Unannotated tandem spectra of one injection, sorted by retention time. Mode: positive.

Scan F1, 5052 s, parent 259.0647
strong (>30%): 197.2508 199.1937 201.0812 217.1750 241.2634 242.0768
medium (5-30%): 81.0492 110.0453 123.1227 132.9064 157.0280 165.2124 177.0881 179.0810 189.1645 202.1612 203.0529 217.7809 223.0114 239.2035 240.2196

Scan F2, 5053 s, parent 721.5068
strong (>30%): 184.0611 465.4314 603.6142 637.0090 661.5731 662.8246 663.7554 703.0095 703.7564
medium (5-30%): 337.0392 421.4827 437.4557 493.4091 537.3479 549.4172 557.6229 579.3806 589.7868 594.4776 605.5917 633.5760 639.6053 647.5330 649.5092 653.6364 675.7999 685.5659 704.9379

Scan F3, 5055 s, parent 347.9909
strong (>30%): 331.3444
medium (5-30%): 89.0535 187.0014 189.1814 196.1983 209.0701 212.1734 212.9255 227.2090 236.1171 237.1530 243.1827 244.0005 247.2105 261.3204 265.1638 266.9945 275.2179 285.2690 289.2581 305.2635 306.1974 307.1622 308.1966 313.3413 332.2888
weak (<5%): 119.0261 248.2886

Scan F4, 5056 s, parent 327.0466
strong (>30%): 98.9839 223.9945 224.9787 249.9743 266.9840 267.0070
medium (5-30%): 121.0623 153.0703 162.9984 163.0340 174.9936 197.0775 215.0259 229.1005 233.0358 245.1466 251.0458 253.1429 267.9934
weak (<5%): 94.1186 105.9271 183.0223 190.0864 290.9624

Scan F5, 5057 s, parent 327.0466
strong (>30%): 245.0549 251.0494 267.1978 309.3081 310.3366
medium (5-30%): 123.0295 133.0132 137.0095 147.0258 155.0940 175.0312 177.1010 195.1306 197.1679 223.1641 250.1890 253.2110 266.0140 268.2182 269.1997 270.3044 284.1499 285.1185 291.2243 308.3801
weak (<5%): 163.1118 173.2072 193.1084

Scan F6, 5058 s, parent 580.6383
strong (>30%): 562.6442 563.6868
medium (5-30%): 189.0863 268.3292 296.2977 495.1031 520.4781 521.3718 564.5539
weak (<5%): 312.2915 325.3075 328.2967 409.3643 449.2480 453.1585 463.0331 467.5364 477.3486 499.3639 506.5894 519.4496 522.2016 544.5555

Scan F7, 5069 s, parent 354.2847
strong (>30%): 102.9941 175.0370 337.2680
medium (5-30%): 294.2069 336.2871
weak (<5%): 196.1839 295.3009 318.2871

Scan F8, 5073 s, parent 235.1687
strong (>30%): 193.0728 217.1211
medium (5-30%): 113.0816 121.0460 123.0694 159.1615 165.1045 175.1597 176.2299 177.0815 199.2424
weak (<5%): 111.0422 136.0732 162.1576 179.1552 207.1042

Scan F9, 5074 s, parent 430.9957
strong (>30%): 98.9838 208.9528
medium (5-30%): 104.9920 210.9502 311.2936 312.2963 320.9174 343.0135 354.4347
weak (<5%): 101.9136 146.1586 151.1471 186.9930 246.0314 290.3598 373.8048 388.1049

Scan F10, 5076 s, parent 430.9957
strong (>30%): 311.2865 318.9589 320.9051 349.0229 413.3744
medium (5-30%): 105.0227 181.1553 208.9594 237.1368 244.2076 272.9740 279.1451 283.2048 289.1277 312.3389 322.0123 325.0630 343.0836 346.1655 361.2154 371.2109 375.3196 388.1932 389.2398 395.2870 401.3338 412.2920 422.4315

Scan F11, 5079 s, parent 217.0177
strong (>30%): 154.9958 157.1286 173.0212 199.1340
medium (5-30%): 111.0457 130.1084 133.0243 137.1496 139.0646 171.1259 175.1288 183.0613
weak (<5%): 114.0369 144.9589 200.0388

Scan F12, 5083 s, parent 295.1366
strong (>30%): 277.2638
medium (5-30%): 123.0159 124.9559 177.0941 179.1123 207.1897 221.0508 235.1334 237.1612 239.1888 249.1868 253.2729 259.2073 267.1968 276.2798 278.2315
weak (<5%): 119.1613 139.0872 147.1380 149.0941 151.1624 159.0649 181.1731 193.1311 195.1110 219.0942 236.1325 245.2736

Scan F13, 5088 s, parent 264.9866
strong (>30%): 222.9768 223.9780 264.9868
medium (5-30%): 221.9928 224.9788 247.2417
weak (<5%): 95.0851 97.1009 109.1009 135.1167 149.1325

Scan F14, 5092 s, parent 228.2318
strong (>30%): 128.1133 186.0960 210.2305 211.2177
medium (5-30%): 58.0414 130.0468 147.1240 166.1800 168.0821 171.0952 192.1449 193.1230 199.0328
weak (<5%): 96.0716 120.9646 137.0880 153.1705 154.0876

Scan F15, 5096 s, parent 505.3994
strong (>30%): 445.3636 487.3412 497.1130
medium (5-30%): 335.3953 417.3862 420.8897 423.2383 447.3439 454.4838 463.4900 469.4254 488.3978
weak (<5%): 189.1996 227.2477 255.0835 282.1814 339.0326 347.6802 354.9945 367.2703 375.3909 385.3425 429.4645 431.2070 446.3584 459.5526 461.3179 477.2940

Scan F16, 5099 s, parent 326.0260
strong (>30%): 266.0241 267.0793 308.3358
medium (5-30%): 97.1171 182.0777 183.0729 194.0592 237.1109 252.2217 268.1734 284.0823 290.3084 291.3267 307.3652 309.3522
weak (<5%): 166.0644 168.0878 186.1103 187.0293 207.1540 209.1169 240.2541 245.0632 249.1135 251.1969 269.1573 279.2655 318.0308

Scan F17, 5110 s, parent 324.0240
strong (>30%): 263.9227 266.1215 305.3090 306.3138
medium (5-30%): 123.1090 180.0987 180.9774 196.1987 204.1258 225.1532 235.2915 239.0717 242.9249 247.1783 250.0933 251.2653 253.2644 261.2031 265.0709 268.2498 278.0646 282.1783 289.2127 307.1725
weak (<5%): 205.1572 218.0012 262.2876 300.8569

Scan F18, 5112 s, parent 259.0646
strong (>30%): 217.0649 241.2152 242.2164
medium (5-30%): 105.0050 149.1131 152.1237 156.9519 161.1753 167.2172 171.1003 177.0975 185.1356 186.0219 199.1922 215.1224 231.2490 240.2126
weak (<5%): 153.0283 174.0597 186.9885

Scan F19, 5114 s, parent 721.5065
strong (>30%): 636.4305 639.6448 661.5297 663.8850 685.7270 702.9256 703.8950 704.7643
medium (5-30%): 163.0198 184.1049 283.0887 355.1902 393.3129 413.1727 421.4243 463.4463 477.2798 493.4437 533.6741 549.5008 618.5957 622.7020 633.5285 637.4746 662.2335 686.6917 687.4360 713.8556

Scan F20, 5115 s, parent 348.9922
strong (>30%): 331.3383
medium (5-30%): 121.1037 123.0532 133.0262 137.0258 175.1049 187.0804 191.1750 207.1887 219.9521 231.1337 235.2630 247.1981 261.2073 263.0907 267.0798 289.2206 291.0246 295.2264 305.2405 306.2260 307.3132 313.3837 330.1757 332.1966 340.2643
weak (<5%): 222.0242 320.1426

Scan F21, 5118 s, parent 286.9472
strong (>30%): 104.9921
medium (5-30%): 177.0676
weak (<5%): 205.0453

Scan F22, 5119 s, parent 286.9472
strong (>30%): 104.9362 205.2139 269.2757 270.1981
medium (5-30%): 141.1312 155.1736 168.9621 177.1167 189.2028 209.9726 217.1159 226.2825 241.1660 244.2337 251.0508 268.3057
weak (<5%): 97.0561 137.1080 140.0779 145.0262 173.0937 183.0369 196.2076 199.1694 204.1357 216.1019 228.9536

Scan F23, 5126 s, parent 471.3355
strong (>30%): 271.2058 330.2118 339.0644 411.2236 413.2063 453.3133 454.3645
medium (5-30%): 181.0655 244.9295 269.2752 270.1624 281.2484 283.1312 309.1470 325.2566 329.2269 331.2718 359.3503 370.0883 383.2271 387.3753 388.9392 409.3605 412.2803 435.4364 443.3897 449.2129 462.6786

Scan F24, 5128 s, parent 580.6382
strong (>30%): 562.7939 563.8351
medium (5-30%): 296.3264 324.3625 325.3411 349.3124 494.2397 495.4016 498.3090 518.2676 520.6139 521.4481 522.5632 571.8924
weak (<5%): 197.0954 272.2275 323.3139 383.2850 435.1285 438.8581 496.1765 499.2931 517.5726 527.5309 534.5023 538.4648

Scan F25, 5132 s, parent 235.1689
strong (>30%): 192.9535 217.1372
medium (5-30%): 107.9354 123.1413 157.0180 175.1071 177.1200 179.0880 189.2220 218.1088
weak (<5%): 72.9379 131.0450 147.1577 151.0544 165.1182 193.9431

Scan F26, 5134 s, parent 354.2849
strong (>30%): 102.9912 175.0251 337.2801
medium (5-30%): 294.1076 336.3442
weak (<5%): 269.1091 295.2155 318.3336

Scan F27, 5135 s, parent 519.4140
strong (>30%): 459.4139 501.6750
medium (5-30%): 206.2523 239.1217 283.3373 365.4391 437.3323 461.2110 483.5506 500.8757 502.4841
weak (<5%): 209.2109 235.2875 305.3206 349.3817 358.2715 359.3021 385.2747 395.4069 413.3918 415.4065 419.0210 431.3461 433.4036 443.4594 457.3639 477.4871 503.4328

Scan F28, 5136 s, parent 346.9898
strong (>30%): 264.9415 287.0389 329.1691
medium (5-30%): 107.0789 111.0409 137.1236 159.1144 163.0973 176.9486 186.9420 222.0142 232.9561 234.1749 249.2094 262.0327 273.2831 276.1778 285.3039 288.3015 289.1290 291.2368 301.2830 303.3031 309.8905 317.8444 319.2878 328.2985 330.1207

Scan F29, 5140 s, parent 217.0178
strong (>30%): 154.9886 157.0707 173.0347 199.0805
medium (5-30%): 114.1487 115.0070 140.0358 147.1060 157.9465 159.1248 161.1447 174.9100
weak (<5%): 99.0330 181.2049 183.1584

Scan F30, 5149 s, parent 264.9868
strong (>30%): 222.9768 223.9781 264.9870
medium (5-30%): 221.9930 224.9789 247.2425
weak (<5%): 97.1010 109.1013 135.1169

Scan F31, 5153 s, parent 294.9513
strong (>30%): 138.0001 179.0265 207.0989 277.2143 294.9512
medium (5-30%): 123.0799 135.1161 137.8593 178.9747 224.7778 230.9031 237.0547 245.1012 249.2165 263.8380 277.1388

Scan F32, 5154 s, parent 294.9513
strong (>30%): 277.1525
medium (5-30%): 123.0664 137.0690 138.9680 159.0962 165.0381 179.0622 197.1773 207.1423 212.9362 235.1265 236.0446 237.1314 239.1825 249.2013 253.2405 259.2657 276.2701 278.1246
weak (<5%): 83.0326 135.0222 149.1157 154.9864 164.1359 181.0746 211.1081 221.1277 263.2262

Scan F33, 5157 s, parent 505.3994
strong (>30%): 487.3772 497.1636
medium (5-30%): 223.0647 233.0680 391.2690 403.3374 417.3300 420.1013 421.4460 423.2553 431.3598 443.4328 445.3104 447.2796 448.3905 459.4328 469.4903 470.3454 488.3770 496.1268
weak (<5%): 303.1917 323.0852 341.0079 353.3643 363.2145 424.1898 439.4814 461.4563

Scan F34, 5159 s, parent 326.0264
strong (>30%): 266.0415 266.9827 308.1554 309.2668
medium (5-30%): 154.9797 172.0379 183.1050 184.0385 187.0375 193.1718 196.1428 200.1466 208.2538 210.0103 211.1927 233.2000 237.1319 244.0363 249.0854 253.1609 263.2169 265.0163 268.1502 284.1265 289.3237 291.3372 298.3550 307.2922

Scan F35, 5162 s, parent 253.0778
strong (>30%): 192.9799 210.9908 235.1726
medium (5-30%): 123.1051 125.1063 137.0986 138.1232 150.9322 169.0891 177.0630 195.1425 207.2531 217.2241 236.2340
weak (<5%): 167.1445 171.0013 179.2010 210.1219 211.9003

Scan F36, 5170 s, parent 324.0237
strong (>30%): 264.0756 305.2858 306.2250 307.2986
medium (5-30%): 125.1318 152.0916 162.1203 179.9746 181.0341 187.0205 207.0292 221.1991 234.0854 239.0436 246.0857 249.2566 251.1631 253.0609 263.2232 265.0051 266.0702 278.3191 282.1425 287.2569 288.1876 289.3399 294.2570 296.3098

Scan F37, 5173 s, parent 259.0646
strong (>30%): 175.1278 177.1062 199.1034 217.1029 227.1983 241.1231 242.1353
medium (5-30%): 63.0141 95.0251 105.1157 123.0785 150.9916 156.9944 163.2065 173.9577 177.9827 183.1434 185.1962 188.0836 200.1912 215.1937 222.9214 231.1234

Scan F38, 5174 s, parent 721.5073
strong (>30%): 539.6810 636.9269 659.8521 661.4133 663.4424 703.6727 704.6364
medium (5-30%): 304.2957 389.4291 443.4841 477.4868 479.4595 537.4659 557.3703 573.6553 591.4998 595.4620 597.5927 607.6144 631.8795 633.3176 635.8511 656.5128 674.6621 678.6113 679.5953 686.6948 702.9549

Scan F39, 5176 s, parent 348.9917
strong (>30%): 289.1844 331.3484
medium (5-30%): 162.0940 199.2293 211.1027 222.0078 233.0796 235.2045 239.2270 249.1316 267.0501 279.1565 287.2472 290.1153 291.2310 292.2291 295.3091 303.3513 305.1078 307.2370 340.4097
weak (<5%): 81.0694 109.0918 179.2039 187.1734 243.0850 313.2742 321.3360

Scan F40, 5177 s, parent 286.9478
strong (>30%): 104.9921 177.0676
weak (<5%): 122.0185 127.1582 160.9748 256.2863

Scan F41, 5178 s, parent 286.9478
strong (>30%): 104.9834 205.0626 269.2585 270.1194
medium (5-30%): 133.1440 135.1383 157.0871 168.9764 173.1803 177.1301 191.0283 194.2399 202.1124 213.1156 221.1534 226.9923 228.1013 228.9559 242.9176 245.1225 251.2341 257.1675 273.3164
weak (<5%): 147.1503 180.9823 226.2616 237.2041 242.1575

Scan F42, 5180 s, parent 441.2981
strong (>30%): 359.1909 381.2187 423.3878
medium (5-30%): 211.0015 213.2498 237.1185 239.0262 253.2151 259.1697 263.2588 295.0392 299.1722 301.2603 309.2199 311.1855 313.2721 315.2507 316.0892 325.2607 353.2308 357.0747 367.2546 382.2296 383.1143 385.2633 395.3506 405.2369 424.3363

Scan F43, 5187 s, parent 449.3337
strong (>30%): 141.1344 290.2411 291.2570 309.2541 431.4648
medium (5-30%): 99.1336 142.1321 143.1230 263.2502 308.1482 317.3146 333.3605 337.2710 345.3312 349.3708 365.1178 367.1546 387.3816 389.3703 391.2268 392.4047 399.4769 403.3841 405.4021 407.1859 413.3550 430.4521 432.4369

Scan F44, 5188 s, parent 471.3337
strong (>30%): 329.2395 389.1011 411.3591 413.2500 453.3876 454.3864
medium (5-30%): 205.1872 227.0686 251.1602 262.1814 270.0923 271.2294 297.1885 330.3423 339.2753 341.3081 352.9158 367.1780 383.1200 386.1253 387.2351 393.0038 397.3017 399.2879 409.4255 410.3170 412.4509 435.2921

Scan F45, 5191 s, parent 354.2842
strong (>30%): 102.9623 174.9990
medium (5-30%): 318.2534 336.3805 337.1993
weak (<5%): 267.0638 273.2968 297.1747 312.0804

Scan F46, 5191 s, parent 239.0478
strong (>30%): 116.9679 138.0004 179.0269 180.9950 196.0393 197.0408
medium (5-30%): 117.9712 162.0004 180.0111 182.1537 195.0363 196.1689 221.2030 222.1856
weak (<5%): 138.1279 138.9850 156.0107

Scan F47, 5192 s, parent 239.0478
strong (>30%): 178.9673 196.9916 221.1731
medium (5-30%): 111.0644 113.0469 123.0797 132.9988 139.1340 151.0758 160.8921 169.2151 180.1852 181.1605 182.1587 193.1536 195.0013 196.0273 203.2401 211.1191 222.1844
weak (<5%): 135.0408 137.0840 138.1115 164.2129

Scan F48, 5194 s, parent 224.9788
strong (>30%): 183.1445 207.1789
medium (5-30%): 113.0974 152.1639 165.1071 168.1297 169.0446 179.1755 197.0580 208.2234
weak (<5%): 101.1127 111.0828 123.1269 141.0545 184.0735

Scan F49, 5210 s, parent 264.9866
strong (>30%): 222.9767 223.9780 264.9868
medium (5-30%): 221.9926 224.9787 247.2420
weak (<5%): 97.1009 109.1011 135.1170

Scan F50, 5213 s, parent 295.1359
strong (>30%): 277.1727
medium (5-30%): 109.1124 123.0499 125.0121 137.0488 157.0786 165.1519 177.1135 179.1164 191.2290 193.2068 195.2461 207.2321 217.0431 221.1587 233.1633 235.1876 237.1492 249.2474 253.2278 278.3059
weak (<5%): 135.1343 139.0920 178.1133 194.1266 223.1747 238.2130 239.2030

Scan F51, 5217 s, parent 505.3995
strong (>30%): 423.0733 487.3738 496.8113
medium (5-30%): 277.1424 283.2317 309.2146 341.0081 388.4357 417.1711 419.8315 420.9794 429.2032 445.4144 447.2754 448.2114 460.3070 461.4958 469.4991 488.4239 497.4898
weak (<5%): 311.3382 367.2379 387.1326 393.7354 400.3658 443.4092 459.2641 463.3001

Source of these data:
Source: Homo sapiens
Acquired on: LTQ Orbitrap Velos
This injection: treatment: MERS-CoV delta4b mutant infection; time: 18 hours; material: Calu-3 2B4 cells; method: lipidomics, positive mode
Data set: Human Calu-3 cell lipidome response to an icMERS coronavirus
